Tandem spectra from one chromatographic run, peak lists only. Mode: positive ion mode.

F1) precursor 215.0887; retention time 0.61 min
107.046 | 57; 116.071 | 1000; 125.987 | 80; 144.104 | 41; 146.998 | 66; 151.087 | 41; 156.061 | 53; 157.082 | 137; 164.019 | 53; 169.069 | 76; 169.128 | 48; 182.979 | 50; 186.099 | 57; 189.052 | 57; 191.045 | 55; 192.021 | 71; 196.095 | 158; 199.112 | 46; 211.047 | 48; 213.043 | 43; 215.088 | 661

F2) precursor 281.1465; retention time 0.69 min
83.082 | 44; 91.998 | 28; 104.049 | 31; 116.071 | 238; 117.069 | 128; 118.080 | 30; 119.031 | 38; 119.047 | 98; 120.080 | 33; 133.031 | 45; 134.061 | 30; 135.009 | 28; 135.065 | 31; 135.833 | 44; 136.075 | 1000; 137.074 | 61; 149.022 | 50; 150.058 | 45; 151.060 | 111; 152.054 | 50; 152.117 | 30; 157.080 | 31; 162.040 | 36; 166.087 | 37; 182.081 | 66; 190.128 | 34; 216.051 | 30; 217.002 | 31; 221.898 | 36; 248.988 | 27; 252.002 | 32; 252.162 | 32; 262.106 | 55; 264.119 | 70; 279.133 | 123; 281.148 | 277

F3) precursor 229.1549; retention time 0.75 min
84.043 | 52; 86.096 | 1000; 87.100 | 120; 98.106 | 44; 105.029 | 65; 113.072 | 109; 116.069 | 924; 123.041 | 73; 127.032 | 107; 128.111 | 60; 130.088 | 91; 131.072 | 68; 135.942 | 68; 145.026 | 60; 156.077 | 44; 163.942 | 174; 168.027 | 65; 169.046 | 73; 172.084 | 55; 174.058 | 83; 177.019 | 52; 180.015 | 60; 181.099 | 49; 181.953 | 57; 185.155 | 57; 186.102 | 57; 186.957 | 89; 196.070 | 49; 204.976 | 42; 207.025 | 52; 213.165 | 44; 229.153 | 883

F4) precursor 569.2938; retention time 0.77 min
75.045 | 64; 97.031 | 57; 120.082 | 73; 141.100 | 127; 167.122 | 87; 169.102 | 175; 188.060 | 66; 199.082 | 68; 201.118 | 68; 203.103 | 125; 219.027 | 76; 266.145 | 71; 267.144 | 59; 273.026 | 78; 286.096 | 59; 297.172 | 59; 302.108 | 64; 307.112 | 68; 320.971 | 73; 326.062 | 59; 337.092 | 76; 367.193 | 170; 405.199 | 68; 445.081 | 76; 468.094 | 59; 481.470 | 71; 485.251 | 61; 486.127 | 73; 493.572 | 68; 498.253 | 158; 500.191 | 57; 508.690 | 78; 527.290 | 64; 561.235 | 57; 567.298 | 104; 569.298 | 1000

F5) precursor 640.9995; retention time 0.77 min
99.049 | 289; 202.037 | 182; 225.991 | 198; 227.948 | 198; 232.915 | 190; 235.978 | 198; 238.051 | 248; 248.007 | 223; 263.052 | 223; 268.990 | 273; 278.089 | 207; 289.945 | 281; 291.988 | 207; 292.943 | 182; 296.155 | 248; 327.286 | 347; 334.105 | 207; 343.115 | 314; 366.167 | 430; 407.384 | 314; 413.985 | 207; 427.047 | 207; 433.990 | 190; 435.989 | 174; 455.227 | 207; 460.224 | 248; 475.542 | 223; 484.741 | 174; 485.681 | 182; 499.043 | 174; 530.564 | 182; 541.159 | 207; 582.020 | 190; 593.868 | 198; 602.013 | 1000; 640.995 | 463

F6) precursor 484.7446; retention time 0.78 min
87.055 | 59; 92.082 | 111; 98.989 | 68; 112.083 | 54; 131.078 | 104; 144.087 | 66; 159.072 | 104; 186.074 | 68; 213.080 | 56; 217.112 | 129; 222.069 | 61; 257.132 | 56; 312.127 | 61; 326.040 | 54; 337.016 | 56; 346.042 | 64; 357.079 | 68; 374.188 | 56; 399.088 | 56; 401.248 | 61; 401.904 | 85; 405.709 | 1000; 405.769 | 85; 406.209 | 303; 406.717 | 148; 407.028 | 73; 417.650 | 73; 424.987 | 61; 426.252 | 71; 437.255 | 56; 467.254 | 56; 468.652 | 68; 469.112 | 71; 475.971 | 73; 476.742 | 64; 484.738 | 136

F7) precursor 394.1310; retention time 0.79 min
107.083 | 99; 122.067 | 174; 135.043 | 82; 136.039 | 174; 179.033 | 82; 182.044 | 113; 196.062 | 188; 206.904 | 82; 207.107 | 195; 209.128 | 1000; 210.900 | 82; 220.129 | 82; 227.201 | 113; 239.078 | 106; 244.927 | 82; 256.082 | 208; 263.027 | 85; 267.957 | 85; 284.165 | 92; 297.107 | 85; 297.143 | 85; 298.092 | 362; 316.102 | 160; 317.095 | 92; 329.707 | 130; 339.140 | 92; 350.995 | 113; 354.103 | 92; 358.113 | 304; 359.118 | 198; 359.979 | 171; 361.832 | 85; 369.026 | 92; 376.126 | 123; 377.179 | 85; 378.136 | 126

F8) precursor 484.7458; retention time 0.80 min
87.053 | 59; 116.069 | 68; 131.080 | 275; 138.102 | 80; 143.084 | 86; 160.088 | 65; 167.082 | 68; 173.088 | 124; 179.004 | 56; 185.103 | 107; 192.116 | 80; 204.003 | 62; 214.088 | 92; 241.127 | 62; 255.130 | 95; 270.142 | 56; 279.155 | 89; 284.152 | 95; 287.931 | 86; 325.113 | 74; 327.159 | 71; 337.209 | 68; 341.182 | 74; 353.185 | 74; 369.081 | 86; 405.713 | 1000; 406.170 | 89; 406.211 | 145; 406.723 | 68; 407.212 | 246; 426.123 | 71; 429.056 | 83; 470.257 | 62; 476.149 | 68; 482.267 | 101; 484.747 | 231

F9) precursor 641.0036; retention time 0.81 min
189.025 | 203; 203.032 | 209; 204.086 | 162; 208.988 | 155; 218.078 | 142; 265.913 | 162; 272.021 | 142; 298.178 | 189; 304.151 | 169; 329.190 | 189; 330.955 | 203; 331.982 | 162; 334.952 | 149; 337.094 | 243; 338.993 | 149; 354.889 | 182; 362.016 | 142; 367.102 | 149; 373.932 | 182; 385.012 | 176; 393.961 | 155; 397.041 | 169; 408.061 | 169; 433.037 | 176; 462.176 | 142; 477.990 | 142; 478.167 | 162; 494.110 | 162; 519.095 | 182; 533.052 | 209; 536.074 | 155; 573.065 | 149; 590.810 | 250; 602.016 | 939; 603.022 | 209; 641.006 | 1000

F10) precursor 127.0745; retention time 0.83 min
79.055 | 176; 81.034 | 160; 81.069 | 397; 84.920 | 252; 84.958 | 893; 102.957 | 160; 102.974 | 229; 109.026 | 191; 109.069 | 374; 127.075 | 1000

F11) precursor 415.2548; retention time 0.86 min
98.060 | 77; 116.074 | 64; 123.091 | 87; 126.053 | 151; 150.063 | 59; 171.031 | 64; 171.141 | 54; 175.111 | 46; 187.112 | 43; 187.143 | 97; 197.128 | 107; 209.092 | 66; 217.028 | 49; 217.074 | 69; 217.119 | 1000; 218.120 | 115; 228.177 | 72; 235.102 | 51; 240.059 | 92; 250.987 | 61; 257.041 | 49; 269.122 | 72; 297.172 | 56; 314.160 | 97; 315.173 | 74; 318.087 | 46; 319.888 | 43; 328.985 | 46; 333.924 | 59; 338.082 | 110; 350.150 | 54; 397.245 | 66; 398.136 | 54; 398.183 | 74; 413.238 | 292; 415.256 | 56

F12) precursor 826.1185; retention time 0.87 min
120.035 | 24; 138.151 | 28; 146.064 | 54; 165.948 | 23; 188.072 | 260; 189.071 | 41; 203.054 | 41; 205.096 | 200; 212.934 | 30; 283.031 | 26; 290.937 | 37; 303.944 | 26; 393.961 | 25; 395.113 | 26; 407.977 | 24; 414.984 | 31; 457.983 | 63; 462.051 | 25; 476.042 | 28; 477.994 | 29; 493.071 | 25; 494.007 | 37; 540.007 | 128; 557.988 | 28; 614.586 | 25; 621.900 | 36; 622.027 | 1000; 622.984 | 31; 623.032 | 116; 624.037 | 47; 644.008 | 229; 645.020 | 66; 646.081 | 25; 649.297 | 39; 705.596 | 24; 737.097 | 29

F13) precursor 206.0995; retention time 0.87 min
117.055 | 26; 118.065 | 107; 130.066 | 27; 132.085 | 25; 142.064 | 28; 143.072 | 101; 144.082 | 115; 146.060 | 600; 147.063 | 43; 159.091 | 72; 170.060 | 47; 188.070 | 1000; 189.075 | 119; 206.098 | 32

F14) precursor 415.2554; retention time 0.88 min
100.077 | 46; 102.052 | 102; 162.075 | 65; 165.019 | 44; 171.146 | 63; 183.079 | 46; 187.141 | 88; 195.113 | 46; 197.129 | 75; 199.135 | 46; 203.093 | 48; 204.099 | 71; 208.988 | 56; 211.142 | 60; 217.117 | 1000; 218.122 | 167; 226.046 | 46; 259.104 | 56; 264.064 | 44; 269.112 | 54; 276.959 | 69; 282.063 | 69; 294.172 | 52; 300.152 | 85; 301.153 | 54; 314.163 | 94; 314.188 | 129; 317.187 | 54; 349.046 | 44; 355.175 | 46; 372.137 | 62; 398.097 | 44; 400.888 | 44; 413.234 | 92; 413.280 | 52; 413.399 | 63

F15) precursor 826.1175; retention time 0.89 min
118.066 | 20; 146.059 | 71; 188.071 | 266; 205.097 | 313; 206.101 | 31; 247.936 | 23; 455.989 | 20; 477.988 | 26; 540.011 | 60; 558.013 | 35; 621.933 | 32; 622.028 | 1000; 623.033 | 186; 624.037 | 27; 644.012 | 89

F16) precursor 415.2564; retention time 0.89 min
86.096 | 69; 100.112 | 31; 118.920 | 31; 149.058 | 55; 153.093 | 46; 169.131 | 107; 171.140 | 35; 183.149 | 31; 188.072 | 43; 197.109 | 31; 197.129 | 46; 198.125 | 36; 199.109 | 71; 199.146 | 31; 202.043 | 46; 208.992 | 39; 215.110 | 49; 217.117 | 1000; 218.099 | 31; 218.122 | 120; 237.122 | 44; 242.171 | 31; 252.011 | 54; 260.203 | 33; 268.154 | 38; 281.105 | 44; 287.076 | 36; 314.108 | 35; 314.166 | 65; 333.207 | 41; 337.135 | 39; 361.227 | 35; 398.112 | 55; 398.739 | 38; 400.056 | 35; 413.238 | 205

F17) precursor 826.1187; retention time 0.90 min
146.058 | 32; 188.071 | 286; 189.074 | 30; 205.098 | 354; 206.101 | 42; 269.932 | 20; 287.948 | 21; 393.969 | 24; 475.998 | 24; 540.008 | 81; 558.020 | 41; 622.029 | 1000; 623.028 | 151; 624.035 | 24; 644.017 | 56

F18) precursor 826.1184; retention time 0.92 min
146.060 | 31; 188.070 | 212; 189.075 | 33; 205.096 | 227; 206.101 | 33; 245.935 | 30; 393.968 | 21; 415.970 | 21; 475.997 | 26; 477.992 | 29; 540.007 | 52; 558.017 | 23; 622.029 | 1000; 623.031 | 146; 644.002 | 23

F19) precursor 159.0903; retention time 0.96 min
74.929 | 53; 84.044 | 83; 96.011 | 93; 106.995 | 100; 107.951 | 53; 113.058 | 80; 113.961 | 77; 114.092 | 160; 114.970 | 67; 115.053 | 83; 116.057 | 117; 117.060 | 63; 118.085 | 167; 125.003 | 377; 126.005 | 67; 128.954 | 173; 130.066 | 130; 131.064 | 93; 131.970 | 97; 132.081 | 430; 133.067 | 87; 135.942 | 97; 140.052 | 60; 141.087 | 93; 141.966 | 110; 142.051 | 93; 142.083 | 53; 145.007 | 117; 149.026 | 87; 149.063 | 53; 159.092 | 1000

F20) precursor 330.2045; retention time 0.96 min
84.040 | 80; 86.096 | 137; 102.946 | 91; 117.995 | 80; 123.053 | 54; 123.119 | 97; 127.072 | 57; 136.069 | 60; 149.058 | 1000; 149.085 | 103; 175.071 | 66; 178.090 | 66; 187.108 | 54; 189.081 | 85; 196.003 | 51; 211.144 | 122; 213.162 | 60; 215.071 | 63; 215.141 | 66; 217.120 | 487; 218.118 | 128; 219.124 | 68; 225.114 | 71; 229.161 | 108; 245.054 | 66; 260.035 | 77; 260.088 | 66; 272.167 | 71; 279.945 | 88; 293.004 | 68; 303.186 | 68; 312.064 | 100; 315.001 | 68; 326.694 | 68; 328.183 | 68; 328.213 | 74

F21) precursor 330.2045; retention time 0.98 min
87.005 | 60; 98.057 | 78; 105.030 | 69; 116.072 | 126; 127.088 | 54; 134.014 | 81; 136.063 | 69; 147.109 | 63; 149.040 | 63; 149.061 | 1000; 149.132 | 63; 171.000 | 54; 183.150 | 54; 184.146 | 69; 186.970 | 69; 200.044 | 57; 211.146 | 190; 213.161 | 54; 214.134 | 93; 217.121 | 310; 219.114 | 57; 220.986 | 75; 222.031 | 84; 224.966 | 72; 241.086 | 75; 242.100 | 87; 247.010 | 87; 264.079 | 51; 277.020 | 60; 279.064 | 60; 279.126 | 93; 284.006 | 63; 287.149 | 66; 313.291 | 117; 314.205 | 51; 330.202 | 726

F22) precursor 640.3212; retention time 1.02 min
136.062 | 309; 195.112 | 456; 199.063 | 309; 203.105 | 309; 203.907 | 412; 205.101 | 294; 232.958 | 353; 260.122 | 412; 276.918 | 353; 287.153 | 426; 296.159 | 1000; 297.161 | 353; 303.127 | 368; 304.147 | 294; 306.096 | 323; 331.209 | 323; 358.939 | 323; 371.078 | 397; 373.960 | 353; 398.989 | 397; 401.199 | 412; 433.023 | 368; 433.988 | 544; 469.045 | 485; 480.241 | 412; 481.547 | 426; 489.045 | 353; 491.029 | 323; 498.266 | 574; 535.660 | 426; 537.643 | 309; 543.013 | 353; 582.010 | 338; 593.245 | 382; 602.026 | 809; 602.997 | 426

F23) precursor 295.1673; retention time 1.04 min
86.076 | 96; 86.095 | 364; 101.073 | 76; 123.045 | 86; 132.059 | 100; 134.024 | 86; 136.063 | 1000; 137.089 | 124; 147.112 | 72; 169.132 | 100; 178.039 | 69; 181.041 | 89; 182.078 | 86; 189.080 | 55; 206.106 | 65; 207.117 | 72; 225.044 | 96; 225.077 | 82; 229.130 | 79; 235.082 | 69; 243.038 | 76; 253.057 | 72; 260.169 | 107; 271.014 | 55; 277.103 | 65; 278.215 | 110; 284.062 | 69; 286.832 | 58; 292.124 | 96; 293.131 | 110

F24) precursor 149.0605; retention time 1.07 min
84.043 | 48; 84.959 | 63; 88.075 | 65; 90.061 | 50; 103.028 | 80; 105.032 | 246; 110.067 | 40; 121.010 | 70; 124.034 | 70; 131.065 | 55; 132.000 | 85; 132.049 | 43; 135.037 | 80; 137.030 | 58; 139.979 | 55; 144.985 | 45; 145.012 | 128; 149.061 | 1000

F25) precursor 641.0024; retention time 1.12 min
168.001 | 91; 203.105 | 84; 206.973 | 108; 272.035 | 74; 281.973 | 81; 296.161 | 220; 299.066 | 81; 308.938 | 108; 311.943 | 74; 316.914 | 105; 318.022 | 142; 324.041 | 78; 336.124 | 193; 337.107 | 84; 361.891 | 105; 387.083 | 78; 393.857 | 115; 398.229 | 74; 438.237 | 125; 457.954 | 84; 457.997 | 95; 458.936 | 74; 495.980 | 95; 498.186 | 108; 498.266 | 162; 499.260 | 263; 515.088 | 88; 518.012 | 108; 522.008 | 122; 555.718 | 98; 565.585 | 122; 577.963 | 115; 602.018 | 771; 617.962 | 78; 622.023 | 162; 640.998 | 1000

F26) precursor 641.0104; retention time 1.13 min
145.044 | 84; 172.103 | 88; 187.098 | 84; 231.097 | 74; 236.103 | 71; 240.137 | 71; 252.923 | 84; 254.923 | 88; 257.956 | 74; 285.026 | 84; 296.197 | 94; 316.941 | 84; 332.746 | 125; 332.956 | 118; 393.970 | 118; 411.255 | 98; 413.865 | 108; 416.360 | 98; 498.249 | 269; 498.349 | 84; 500.889 | 94; 515.230 | 74; 537.986 | 91; 542.010 | 115; 552.126 | 88; 556.701 | 81; 561.997 | 81; 563.008 | 91; 567.061 | 138; 602.026 | 414; 603.018 | 108; 622.017 | 108; 641.003 | 1000

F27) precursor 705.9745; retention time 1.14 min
84.911 | 62; 143.110 | 62; 144.030 | 95; 209.947 | 86; 212.910 | 55; 266.928 | 55; 327.947 | 86; 341.942 | 105; 346.081 | 65; 349.146 | 52; 356.306 | 83; 376.975 | 74; 393.974 | 62; 450.181 | 80; 476.794 | 62; 477.983 | 105; 479.369 | 55; 509.809 | 83; 509.952 | 52; 524.804 | 52; 530.024 | 80; 542.001 | 62; 570.049 | 71; 582.014 | 120; 594.547 | 71; 600.733 | 55; 602.027 | 219; 602.917 | 55; 622.021 | 55; 623.655 | 77; 644.009 | 1000; 645.009 | 163; 649.682 | 71; 661.989 | 74; 685.956 | 182; 705.975 | 717

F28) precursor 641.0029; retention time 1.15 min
182.995 | 229; 196.119 | 167; 203.100 | 333; 210.917 | 153; 227.045 | 174; 242.115 | 201; 245.943 | 215; 285.986 | 194; 296.167 | 444; 317.987 | 174; 320.674 | 208; 337.108 | 215; 359.164 | 257; 386.915 | 181; 387.991 | 174; 407.161 | 167; 433.144 | 153; 438.248 | 167; 445.907 | 174; 449.205 | 181; 491.992 | 174; 497.309 | 153; 498.260 | 1000; 511.179 | 153; 561.932 | 208; 562.010 | 153; 577.955 | 243; 577.978 | 236; 582.006 | 389; 585.038 | 174; 599.944 | 174; 602.022 | 750; 603.030 | 160; 626.343 | 174; 637.962 | 194; 641.000 | 785

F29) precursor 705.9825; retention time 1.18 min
84.911 | 51; 86.099 | 95; 98.989 | 56; 186.971 | 61; 258.034 | 51; 275.916 | 69; 303.180 | 74; 310.041 | 82; 330.955 | 56; 360.854 | 66; 368.913 | 66; 375.964 | 54; 390.074 | 56; 392.685 | 82; 393.974 | 100; 406.023 | 61; 426.081 | 59; 435.983 | 51; 448.003 | 84; 453.090 | 84; 475.844 | 54; 479.999 | 74; 499.163 | 61; 502.934 | 79; 542.111 | 54; 550.557 | 87; 554.694 | 69; 569.416 | 61; 582.014 | 64; 602.017 | 202; 608.512 | 74; 622.038 | 128; 639.972 | 54; 644.013 | 1000; 645.021 | 56; 705.982 | 466

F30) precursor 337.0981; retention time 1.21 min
97.098 | 933; 100.061 | 767; 114.090 | 700; 164.980 | 800; 178.055 | 800; 191.036 | 800; 215.075 | 600; 220.129 | 567; 221.087 | 633; 232.123 | 700; 237.027 | 533; 237.161 | 933; 247.114 | 567; 273.015 | 633; 278.926 | 567; 282.950 | 833; 289.109 | 633; 296.949 | 600; 300.985 | 600; 302.079 | 633; 308.909 | 667; 313.215 | 567; 319.115 | 1000; 319.201 | 767; 320.127 | 700; 324.897 | 600; 331.225 | 933

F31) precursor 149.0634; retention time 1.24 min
102.054 | 1000; 105.027 | 510; 122.016 | 531; 127.012 | 449; 130.031 | 490; 132.002 | 592; 138.040 | 898

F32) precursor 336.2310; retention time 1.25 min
95.087 | 70; 100.074 | 112; 134.111 | 101; 143.085 | 101; 150.065 | 63; 166.093 | 84; 186.094 | 56; 200.045 | 91; 206.097 | 63; 207.127 | 63; 216.987 | 66; 239.093 | 59; 243.145 | 91; 289.052 | 70; 310.032 | 73; 317.082 | 59; 319.210 | 80; 324.002 | 101; 333.216 | 66; 334.102 | 73; 336.229 | 1000

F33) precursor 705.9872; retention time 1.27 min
86.095 | 42; 86.908 | 51; 88.111 | 38; 89.105 | 82; 186.960 | 38; 247.924 | 44; 288.950 | 49; 302.944 | 58; 335.051 | 45; 348.958 | 42; 351.958 | 42; 352.941 | 67; 360.802 | 58; 375.393 | 45; 379.204 | 42; 380.046 | 38; 389.022 | 62; 393.986 | 62; 408.209 | 45; 455.832 | 45; 458.812 | 47; 493.884 | 45; 529.020 | 53; 532.164 | 38; 568.084 | 45; 582.023 | 96; 602.016 | 201; 603.010 | 54; 621.116 | 54; 622.037 | 56; 622.411 | 42; 643.766 | 62; 644.009 | 1000; 644.988 | 105; 646.001 | 51; 705.977 | 539

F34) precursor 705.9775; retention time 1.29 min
89.106 | 103; 203.947 | 46; 223.062 | 66; 234.967 | 53; 250.996 | 53; 257.989 | 53; 327.906 | 69; 333.956 | 48; 360.962 | 46; 393.021 | 55; 395.910 | 57; 411.040 | 62; 438.934 | 50; 468.419 | 73; 475.975 | 46; 476.157 | 64; 526.123 | 57; 540.272 | 48; 574.965 | 64; 582.011 | 60; 585.952 | 57; 587.060 | 53; 600.167 | 46; 602.032 | 137; 617.974 | 57; 622.029 | 57; 638.004 | 48; 644.016 | 1000; 644.935 | 82; 645.008 | 103; 657.822 | 48; 666.980 | 85; 677.962 | 53; 685.978 | 71; 704.320 | 60; 705.981 | 448

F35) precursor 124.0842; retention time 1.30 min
107.047 | 72; 120.974 | 69; 124.087 | 1000

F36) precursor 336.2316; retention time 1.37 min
100.074 | 69; 114.088 | 27; 119.044 | 44; 121.064 | 30; 147.042 | 270; 171.148 | 28; 174.028 | 27; 188.175 | 35; 189.187 | 40; 195.245 | 41; 196.035 | 27; 199.983 | 33; 204.102 | 117; 206.119 | 312; 207.053 | 34; 207.122 | 73; 216.771 | 44; 227.025 | 27; 236.852 | 36; 237.151 | 54; 239.019 | 27; 256.022 | 29; 281.059 | 38; 285.816 | 35; 292.994 | 27; 295.108 | 30; 295.192 | 27; 295.959 | 29; 301.178 | 30; 308.952 | 28; 310.019 | 34; 319.201 | 28; 320.011 | 28; 334.177 | 61; 334.211 | 555; 336.227 | 1000

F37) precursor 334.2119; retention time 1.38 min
101.071 | 48; 111.114 | 56; 141.093 | 50; 147.042 | 414; 149.060 | 1000; 150.061 | 121; 159.972 | 40; 171.147 | 102; 172.097 | 52; 172.121 | 42; 172.149 | 50; 174.026 | 50; 174.050 | 62; 179.990 | 108; 188.173 | 189; 192.174 | 77; 196.017 | 44; 204.110 | 65; 206.086 | 42; 206.115 | 291; 214.977 | 48; 225.989 | 91; 252.153 | 60; 255.016 | 85; 270.042 | 52; 277.003 | 65; 300.154 | 71; 300.265 | 42; 306.990 | 56; 310.061 | 60; 311.217 | 69; 331.215 | 44; 332.033 | 50; 334.215 | 792

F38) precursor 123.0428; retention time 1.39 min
79.049 | 71; 101.008 | 94; 109.023 | 69; 123.043 | 1000

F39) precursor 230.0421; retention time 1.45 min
84.043 | 68; 86.095 | 68; 91.061 | 58; 103.051 | 75; 110.972 | 82; 116.063 | 78; 119.052 | 92; 120.078 | 54; 141.119 | 150; 153.129 | 99; 154.944 | 58; 187.168 | 78; 197.017 | 85; 213.949 | 133; 221.959 | 82; 230.044 | 1000

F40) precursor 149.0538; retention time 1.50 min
88.013 | 372; 102.054 | 239; 105.033 | 1000; 113.090 | 186; 118.077 | 204; 122.027 | 478; 124.080 | 372; 130.024 | 239; 130.062 | 248; 132.107 | 221; 137.009 | 257

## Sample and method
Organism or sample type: Homo sapiens
Mass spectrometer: impact
Preparation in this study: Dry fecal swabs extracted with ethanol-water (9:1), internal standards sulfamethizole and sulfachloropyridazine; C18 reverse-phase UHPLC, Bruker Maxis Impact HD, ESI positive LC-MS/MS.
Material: feces
Method: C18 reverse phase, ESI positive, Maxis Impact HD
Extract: ethanol-water (9:1)
Clinical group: healthy
Time: day 18
Study: Malawi Legume Study
